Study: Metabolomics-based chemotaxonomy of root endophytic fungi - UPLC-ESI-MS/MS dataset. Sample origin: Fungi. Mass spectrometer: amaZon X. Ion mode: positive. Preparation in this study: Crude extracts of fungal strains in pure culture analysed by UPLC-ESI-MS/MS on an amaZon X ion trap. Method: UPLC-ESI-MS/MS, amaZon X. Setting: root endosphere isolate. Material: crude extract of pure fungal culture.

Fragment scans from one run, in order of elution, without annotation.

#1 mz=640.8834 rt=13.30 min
#m/z	I(rel) %
255.0854	15
262.2408	18
283.0909	100
311.0537	16
312.1332	32
382.4591	15
385.3035	19
404.1782	16
439.1787	23
485.1493	16
506.7097	24
542.1467	22
560.3666	16
610.4281	24
621.4054	21
622.4039	19
623.3033	40
624.3326	44

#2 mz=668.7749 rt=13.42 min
#m/z	I(rel) %
283.1244	76
284.1065	12
311.1251	100
312.1411	22
330.9304	4
352.1159	4
375.1143	5
386.3192	6
633.3499	4

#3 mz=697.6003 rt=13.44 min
#m/z	I(rel) %
286.9551	49
287.9300	32
307.0714	22
423.0346	52
432.0660	24
449.0492	100
465.1067	26
466.0511	26
515.3672	21
579.2180	47
653.3030	24
655.3505	24
661.5475	23
677.9289	22
678.4292	30
679.2834	33
680.7525	38
681.1452	57

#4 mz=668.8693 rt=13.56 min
#m/z	I(rel) %
281.9905	43
283.1015	88
284.1519	36
311.1088	100
318.0532	31
340.2719	48
355.1469	32
386.8970	38
396.2091	49
549.4280	28
567.2100	30
585.2203	25
586.3988	28
593.4279	22
597.7407	25
611.2992	37
650.6802	27
651.7322	50

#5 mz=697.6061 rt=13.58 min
#m/z	I(rel) %
227.0843	39
283.0258	58
286.8872	52
439.1783	33
448.0529	41
515.2250	38
596.2722	32
623.2405	41
624.2468	46
628.4434	64
635.4549	36
653.3566	100
654.6156	51
660.4355	34
678.5106	36
680.3486	31
681.2049	38
681.4884	49

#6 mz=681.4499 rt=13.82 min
#m/z	I(rel) %
273.0212	100
273.8925	17
274.8909	13
294.8997	13
361.0218	18
380.9908	11
428.2097	13
431.1408	15
450.0926	15
500.2279	25
501.1837	11
577.1823	21
596.1787	17
597.9594	16
601.1216	32
635.3732	19
662.2720	15
679.3734	24

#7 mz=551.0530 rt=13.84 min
#m/z	I(rel) %
188.8656	11
226.9278	8
266.9907	5
270.1781	5
292.1805	4
296.3032	5
297.3344	5
298.1782	100
299.1729	26
379.0222	4
412.3029	8
504.0539	9
506.2091	5
532.3666	5
534.3975	7

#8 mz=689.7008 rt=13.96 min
#m/z	I(rel) %
239.9802	41
264.1588	45
315.8620	36
420.0530	29
422.3656	48
458.1221	29
501.1155	59
529.2410	30
601.3981	36
606.3860	50
609.6795	42
622.6039	60
629.2737	43
643.2982	47
661.4604	37
670.3835	100
671.1970	43
674.5228	29

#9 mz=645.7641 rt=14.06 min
#m/z	I(rel) %
216.9904	34
335.1159	99
353.1155	75
389.0213	49
392.1778	41
487.1780	59
541.2090	56
546.2718	36
563.1467	91
565.1780	100
582.3969	95
589.3658	40
609.2444	100
611.4282	41
615.7125	47
626.2991	42
627.3034	33
628.3103	91

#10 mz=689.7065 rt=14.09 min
#m/z	I(rel) %
230.9593	23
275.0222	16
373.9906	17
491.1810	24
517.0529	17
561.2714	15
605.6782	21
606.3458	38
607.0892	18
607.3707	41
622.3836	100
623.5499	17
631.2412	26
643.3769	28
644.2446	26
644.4639	51
653.3569	21
673.5243	16

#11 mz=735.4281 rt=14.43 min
#m/z	I(rel) %
385.0775	28
386.0754	23
440.1456	21
501.2486	37
502.1763	100
503.2715	23
519.1227	17
520.1769	35
533.2147	17
652.9902	18
653.2471	14
654.3593	74
655.4051	20
688.4683	23
716.5675	90
717.4989	40
718.4712	13
733.4981	43

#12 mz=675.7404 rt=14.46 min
#m/z	I(rel) %
370.9918	28
389.0056	62
389.8717	37
418.4650	32
418.9362	43
420.0220	28
435.2719	35
452.2718	27
475.1156	32
480.1786	21
500.3346	34
505.2093	26
541.2198	100
545.3656	28
563.2671	21
630.4241	22
657.4195	28
658.4229	32

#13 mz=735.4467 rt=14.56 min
#m/z	I(rel) %
440.9938	10
478.1556	25
479.1470	17
502.0530	19
517.1784	11
545.0536	12
563.1781	10
621.1779	10
653.2990	11
686.5408	14
689.6311	13
690.4255	21
704.5024	25
716.5330	100
717.6815	20
718.4667	35
733.3710	43
733.6074	16

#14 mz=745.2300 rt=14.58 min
#m/z	I(rel) %
551.1979	6
607.3212	32
608.3083	19
663.3977	100
664.3165	47
665.3532	16

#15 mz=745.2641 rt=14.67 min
#m/z	I(rel) %
607.3231	23
608.2263	14
663.3221	100
664.0050	5
664.3985	71
665.3030	9
665.5142	6
666.3969	5
675.1608	7
675.3542	6

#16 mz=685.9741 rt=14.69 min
#m/z	I(rel) %
225.0525	67
262.3064	44
419.0218	49
428.2118	54
429.1720	44
430.1780	52
444.2093	41
500.3340	29
529.2100	37
569.2103	43
574.1777	31
625.3670	39
629.1783	38
639.2785	29
641.4611	30
667.3417	38
667.4960	29
683.3451	100

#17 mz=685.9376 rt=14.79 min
#m/z	I(rel) %
272.8857	96
335.9283	54
370.9545	13
397.1155	50
402.1470	60
429.0257	44
430.0838	51
436.2712	29
514.2402	60
521.2104	19
530.2092	78
585.6157	84
629.5214	48
641.4890	21
643.3336	55
666.5252	56
666.6792	13
669.1346	100

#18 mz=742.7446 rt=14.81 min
#m/z	I(rel) %
607.2958	13
608.2532	6
663.3491	100
664.3220	32

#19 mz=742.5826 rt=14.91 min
#m/z	I(rel) %
607.2865	18
663.4125	100
664.4499	47

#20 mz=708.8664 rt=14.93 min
#m/z	I(rel) %
607.3331	25
608.2819	15
663.3530	100
664.3293	38
665.3190	6

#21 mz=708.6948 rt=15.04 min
#m/z	I(rel) %
607.3059	24
608.3937	19
609.2940	5
662.8978	5
663.3832	100
664.2707	27
664.4458	16

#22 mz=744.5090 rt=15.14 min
#m/z	I(rel) %
334.9391	7
354.9911	4
356.0533	9
449.0532	6
504.0841	4
512.1791	5
552.2092	7
603.2719	4
607.2275	8
608.1588	5
662.9333	6
663.4173	100
664.4016	75
665.3141	6
666.3405	15
673.4660	7
700.5850	6
724.5251	7

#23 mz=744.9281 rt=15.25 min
#m/z	I(rel) %
308.8972	20
334.8966	9
370.0360	13
412.9599	12
463.0845	15
488.2405	7
495.1155	13
511.1592	12
551.2094	13
607.5251	11
608.2918	34
645.5219	13
664.2747	100
664.4653	27
665.3669	51
667.3708	10
727.4296	15
743.3837	12

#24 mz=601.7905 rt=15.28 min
#m/z	I(rel) %
192.8970	6
232.9879	11
233.8341	6
349.0219	100
377.0530	15
398.2407	14
408.0218	4
459.2925	11
459.8656	5
470.2096	6
514.2406	9
518.0957	10
545.3662	5
555.3972	18
568.3656	8
584.6152	8

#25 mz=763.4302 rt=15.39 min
#m/z	I(rel) %
413.0542	26
413.2278	8
414.1086	23
528.4191	14
529.1895	84
530.2906	100
545.2647	13
546.1590	12
546.8060	8
547.1423	47
547.3323	14
548.2192	73
549.0605	8
664.2355	8
680.8335	14
681.3942	92
682.3481	75
683.3555	12

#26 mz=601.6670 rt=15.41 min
#m/z	I(rel) %
312.8926	9
320.0482	9
349.1154	32
377.0830	16
459.2057	6
489.3040	44
515.3349	33
519.2105	100

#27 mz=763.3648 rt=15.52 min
#m/z	I(rel) %
396.8966	43
414.0241	44
484.2099	53
510.0843	45
529.2068	82
530.1981	100
544.8038	65
548.3274	69
549.2094	71
550.2117	34
681.4311	73
682.2418	83
682.4821	78
683.3030	67
695.5618	36
718.3960	65
744.3967	36
761.4576	81

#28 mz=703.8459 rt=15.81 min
#m/z	I(rel) %
249.0532	8
262.0218	33
263.0444	25
284.8655	16
415.9908	23
418.9477	100
419.8911	40
438.0876	18
466.0534	10
503.2402	9
563.3232	9
569.2255	62
570.2537	35
577.3347	39
591.5848	15
621.4854	29
635.3069	12
643.8038	13

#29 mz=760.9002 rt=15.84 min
#m/z	I(rel) %
561.2975	5
681.3573	100
682.3766	37
683.4169	10

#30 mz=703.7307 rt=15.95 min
#m/z	I(rel) %
420.0238	84
423.0468	70
425.0843	93
435.0220	33
445.1468	35
464.0853	54
503.2055	100
504.0530	29
563.6673	61
569.1665	48
578.3976	41
625.2867	27
669.8034	33
672.5984	91
684.5126	35
685.5844	77
686.2720	54
687.3029	60

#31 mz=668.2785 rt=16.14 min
#m/z	I(rel) %
586.3450	45
587.3331	100
588.3340	21

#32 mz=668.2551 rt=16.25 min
#m/z	I(rel) %
374.9118	5
389.1471	5
586.2940	42
587.3848	100
588.0213	9
588.3076	19
589.2816	7
597.1781	6
642.1783	4
666.3969	5

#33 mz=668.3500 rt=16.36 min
#m/z	I(rel) %
270.8672	11
286.8337	13
314.1157	12
403.0544	15
412.2169	13
419.0532	15
567.3345	12
586.2580	30
587.2902	100
588.3801	13
593.5845	11
597.3030	13
610.6469	17
611.1475	21
640.3347	15
649.4681	32
652.3660	12
666.4279	10
